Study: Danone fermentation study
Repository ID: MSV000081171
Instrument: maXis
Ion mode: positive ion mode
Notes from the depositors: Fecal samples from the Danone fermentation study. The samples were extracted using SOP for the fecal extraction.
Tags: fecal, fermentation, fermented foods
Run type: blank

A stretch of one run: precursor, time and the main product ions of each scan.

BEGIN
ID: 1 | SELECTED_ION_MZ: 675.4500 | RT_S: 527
# mz,RelativeIntensity
99.0798,3.3
200.9484,2.3
206.1357,2.1
322.7125,1.9
337.1081,4.6
337.8674,2.5
365.1382,7.2
611.3922,3.1
623.4231,2.1
631.4062,2.5
652.9416,2.0
672.9753,13.4
673.4808,4.4
675.4506,100.0
END

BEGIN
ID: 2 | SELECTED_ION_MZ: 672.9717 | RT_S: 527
# mz,RelativeIntensity
157.1234,18.4
226.9533,12.4
304.9901,11.7
322.2366,19.7
336.9222,12.4
608.9183,14.1
646.9185,20.4
652.4561,13.4
653.4492,11.7
669.4238,61.2
669.9355,100.0
670.4317,47.5
670.9541,38.5
672.9715,31.1
END

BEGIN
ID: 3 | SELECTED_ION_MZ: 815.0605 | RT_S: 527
# mz,RelativeIntensity
101.0922,9.5
115.0788,9.4
117.0936,18.0
184.8908,10.7
215.1469,7.6
226.9537,13.8
233.1758,8.3
273.1819,9.5
409.2640,8.1
467.3040,10.5
611.4117,7.5
813.0934,34.3
813.4840,10.5
815.0570,100.0
END

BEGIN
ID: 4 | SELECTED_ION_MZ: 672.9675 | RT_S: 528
# mz,RelativeIntensity
99.0797,16.7
158.9637,18.0
234.9283,15.8
342.7753,16.7
346.7906,19.7
465.1582,14.9
645.0252,20.2
652.9557,19.3
669.4299,96.5
669.9331,100.0
670.4438,45.6
670.9579,30.3
671.4496,17.5
672.9725,54.4
END

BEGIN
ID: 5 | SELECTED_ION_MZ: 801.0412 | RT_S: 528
# mz,RelativeIntensity
117.0920,23.0
135.9071,21.4
157.1066,27.3
184.8880,26.2
214.1425,23.0
226.9500,100.0
284.8163,25.1
362.9302,26.7
389.7146,20.3
437.2833,27.8
489.4201,20.9
561.3682,26.7
799.5290,94.1
801.0491,53.5
END

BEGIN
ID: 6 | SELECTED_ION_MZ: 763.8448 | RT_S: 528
# mz,RelativeIntensity
87.0445,20.8
203.1871,15.5
216.9180,33.6
226.9521,59.7
352.8006,27.9
531.3015,14.6
727.4701,31.4
727.9769,27.4
744.8572,17.7
745.1887,15.9
761.5244,24.3
761.8632,15.0
762.1835,31.8
763.8445,100.0
END

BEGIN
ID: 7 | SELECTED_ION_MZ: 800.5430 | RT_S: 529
# mz,RelativeIntensity
90.9763,14.5
115.0789,13.4
117.0924,18.1
158.9605,16.3
184.8915,18.3
226.9494,43.2
524.8378,9.6
592.8367,11.6
745.1538,9.8
778.5377,16.3
796.5481,14.0
798.0613,10.6
798.5166,10.3
800.5352,100.0
END

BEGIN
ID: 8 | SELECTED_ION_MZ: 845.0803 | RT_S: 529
# mz,RelativeIntensity
158.9634,18.5
184.8879,16.3
226.9504,20.3
365.1316,20.7
815.5592,21.7
822.2364,15.1
822.5511,14.4
822.9059,16.3
840.9089,21.0
841.2222,21.2
841.5778,24.1
841.9051,40.0
843.5566,22.4
845.0847,100.0
END

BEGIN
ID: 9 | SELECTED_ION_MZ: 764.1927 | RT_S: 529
# mz,RelativeIntensity
345.8114,9.4
352.8904,13.7
422.8864,9.9
727.9732,21.0
744.1634,9.7
745.1840,18.9
745.5171,12.7
745.8421,13.9
760.5585,10.4
761.8625,12.0
762.1894,12.3
762.5164,22.4
762.6248,10.4
764.1892,100.0
END

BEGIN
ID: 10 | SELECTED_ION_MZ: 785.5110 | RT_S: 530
# mz,RelativeIntensity
87.0445,7.9
158.9647,4.4
226.9545,6.0
365.1433,4.9
515.8869,4.9
698.9581,4.1
756.4849,4.4
756.9957,4.7
763.4807,3.9
763.5201,4.9
782.5594,5.8
783.0364,18.8
783.5378,22.6
785.5175,100.0
END

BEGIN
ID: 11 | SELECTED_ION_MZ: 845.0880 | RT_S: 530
# mz,RelativeIntensity
158.9624,7.3
226.9471,8.3
365.1373,12.1
815.5465,9.8
822.2612,8.3
822.5698,9.0
822.9066,10.0
840.9275,8.2
841.2408,10.9
841.5715,10.2
841.8820,6.8
841.9207,11.6
843.5731,13.5
845.0899,100.0
END

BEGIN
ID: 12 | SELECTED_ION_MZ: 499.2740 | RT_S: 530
# mz,RelativeIntensity
90.9763,48.1
158.9623,22.6
184.8872,23.8
226.9509,100.0
252.8780,10.3
284.8192,7.5
294.9400,18.8
311.3081,8.8
320.8596,11.8
388.8462,9.5
457.2744,8.0
496.5713,14.5
497.3865,15.8
499.2733,63.1
END

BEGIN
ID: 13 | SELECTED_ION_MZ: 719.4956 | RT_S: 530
# mz,RelativeIntensity
145.0826,8.5
155.0573,6.3
184.8910,21.7
200.1123,8.1
200.9521,7.0
226.9469,9.6
242.8486,7.2
284.8242,6.6
377.2098,6.3
440.0475,9.8
448.2823,9.6
716.5153,10.5
717.0187,15.5
719.4970,100.0
END

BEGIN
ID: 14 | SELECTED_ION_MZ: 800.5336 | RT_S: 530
# mz,RelativeIntensity
90.9756,11.3
155.0758,8.6
158.9658,8.1
184.8839,12.2
186.1401,8.1
226.9533,33.9
252.8752,11.1
320.8685,10.6
331.2086,7.9
390.8470,7.9
763.7275,8.6
777.5320,9.5
798.7873,8.6
800.5421,100.0
END

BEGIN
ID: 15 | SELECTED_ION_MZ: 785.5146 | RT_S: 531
# mz,RelativeIntensity
87.0454,3.3
101.0966,1.8
117.0904,1.7
226.9495,2.2
243.9353,2.3
313.1998,1.6
733.4827,3.1
762.5142,6.5
763.0145,4.4
763.5191,2.7
764.1763,2.3
783.0424,10.6
783.5403,11.7
785.5178,100.0
END

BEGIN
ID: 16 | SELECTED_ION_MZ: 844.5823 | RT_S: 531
# mz,RelativeIntensity
200.9520,4.0
216.9116,4.4
226.9513,9.0
815.5522,3.7
822.2420,9.2
822.5641,6.0
822.9081,6.6
840.8917,5.4
841.2115,5.0
841.5632,9.3
841.9038,9.7
842.2521,5.3
842.5953,8.3
844.5785,100.0
END

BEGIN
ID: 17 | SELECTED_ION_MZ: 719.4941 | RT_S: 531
# mz,RelativeIntensity
117.0917,8.4
184.8861,8.5
215.1514,5.6
226.9486,9.6
242.8456,6.2
284.8102,8.2
320.8635,7.1
352.8013,5.6
577.4640,5.4
622.4260,5.6
657.4387,5.9
717.0077,9.0
717.5034,9.6
719.4959,100.0
END

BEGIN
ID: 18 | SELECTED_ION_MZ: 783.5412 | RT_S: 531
# mz,RelativeIntensity
87.0448,84.8
184.8881,29.6
226.9537,72.6
335.1948,26.0
365.1400,24.7
733.4821,31.8
762.5133,99.1
763.0152,82.1
763.5206,50.7
764.1486,26.0
779.5279,32.7
780.5143,43.0
781.5250,32.7
783.5419,100.0
END

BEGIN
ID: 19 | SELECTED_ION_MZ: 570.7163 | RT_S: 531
# mz,RelativeIntensity
138.9817,4.6
184.8882,7.9
186.1308,6.2
233.0889,5.6
302.8241,4.4
337.0962,7.3
346.7910,5.1
434.9587,4.0
496.3433,5.0
559.0230,4.4
567.3640,4.4
567.5573,5.9
569.0698,5.9
570.7186,100.0
END

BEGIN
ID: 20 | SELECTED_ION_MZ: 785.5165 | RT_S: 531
# mz,RelativeIntensity
87.0437,3.8
145.0849,2.2
226.9495,4.2
733.4965,1.8
734.0205,1.4
762.5095,5.6
763.0156,6.3
763.5080,3.1
764.1658,2.2
764.5324,2.0
783.0399,12.2
783.5380,10.6
783.8544,1.4
785.5165,100.0
END

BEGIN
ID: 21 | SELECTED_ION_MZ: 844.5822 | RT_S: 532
# mz,RelativeIntensity
158.9645,2.4
226.9470,3.9
822.2341,2.5
822.5690,5.6
822.9033,3.5
823.2366,4.9
840.9060,3.5
841.2446,3.1
841.5780,8.6
842.0050,2.7
842.1066,6.1
842.2490,5.5
842.5950,4.0
844.5830,100.0
END

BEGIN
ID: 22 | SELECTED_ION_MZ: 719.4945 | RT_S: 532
# mz,RelativeIntensity
184.8817,3.5
226.9205,3.0
226.9513,5.4
243.9347,3.9
252.8713,2.8
329.0370,3.6
340.1140,2.8
446.8148,2.6
515.7178,3.1
582.8901,2.6
683.4625,4.9
717.0223,6.0
717.5219,3.1
719.4933,100.0
END

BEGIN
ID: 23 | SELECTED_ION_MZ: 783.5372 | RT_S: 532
# mz,RelativeIntensity
87.0443,100.0
158.9662,11.4
184.8883,19.3
203.1321,14.2
229.1377,12.7
261.1681,14.4
733.4923,19.5
739.5127,20.6
762.5159,60.8
763.0156,54.9
763.5081,29.0
763.8326,10.8
764.1193,10.8
783.5400,73.3
END

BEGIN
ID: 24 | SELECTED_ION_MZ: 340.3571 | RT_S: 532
# mz,RelativeIntensity
97.1046,4.0
100.0737,4.0
102.0859,4.1
107.9653,2.9
123.1130,3.7
163.0688,2.7
240.2367,2.7
295.1918,6.4
299.1546,3.0
337.1016,2.5
338.1078,32.8
338.1581,2.2
338.3341,5.4
340.3564,100.0
END

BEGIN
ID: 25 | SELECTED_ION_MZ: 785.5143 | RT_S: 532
# mz,RelativeIntensity
81.0298,1.2
87.0432,4.0
733.4898,1.4
733.9916,1.5
756.4930,1.4
762.5139,4.5
763.0131,3.6
763.5125,3.2
763.8438,1.9
764.1688,1.6
764.5268,2.0
783.0367,10.6
783.5363,12.0
785.5166,100.0
END

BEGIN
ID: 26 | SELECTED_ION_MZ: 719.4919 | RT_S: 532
# mz,RelativeIntensity
90.9794,2.9
135.8309,2.9
162.9080,2.1
184.8824,2.1
203.1339,2.9
206.1401,3.9
226.9549,5.5
371.2393,2.2
379.9158,2.1
582.7894,2.9
702.8928,2.5
717.0106,10.5
717.5077,3.3
719.4974,100.0
END

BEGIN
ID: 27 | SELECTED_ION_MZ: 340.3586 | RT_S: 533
# mz,RelativeIntensity
79.0557,7.7
88.0810,11.6
105.0374,6.6
135.0037,6.1
295.1801,4.7
299.1352,5.5
313.2037,4.7
338.1092,45.0
338.3305,12.4
340.3546,100.0
END

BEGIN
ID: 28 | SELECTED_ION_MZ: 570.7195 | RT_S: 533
# mz,RelativeIntensity
81.0305,4.1
158.9646,4.5
186.1135,4.5
226.9512,4.5
227.9546,4.7
244.1800,3.0
262.9552,2.7
301.3177,3.7
337.0948,2.8
506.8398,2.5
567.3843,2.4
567.5754,3.1
568.5719,2.7
570.7189,100.0
END

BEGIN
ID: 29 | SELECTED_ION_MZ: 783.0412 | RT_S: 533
# mz,RelativeIntensity
87.0434,74.0
226.9507,18.6
258.1696,19.8
362.9319,21.3
733.4889,42.0
734.5123,20.4
739.5128,22.5
762.5117,78.1
763.0067,81.1
763.5109,55.9
763.8492,37.3
764.5190,31.1
778.9705,16.9
783.0375,100.0
END

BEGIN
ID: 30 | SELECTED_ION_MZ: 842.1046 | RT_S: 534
# mz,RelativeIntensity
117.0894,40.4
175.1289,22.5
216.9192,32.9
226.9531,88.3
233.1684,31.4
233.9129,27.7
362.9227,38.5
365.1329,25.8
430.9200,30.1
756.5358,22.1
822.5706,26.8
822.9102,27.7
837.3266,23.0
842.1048,100.0
END
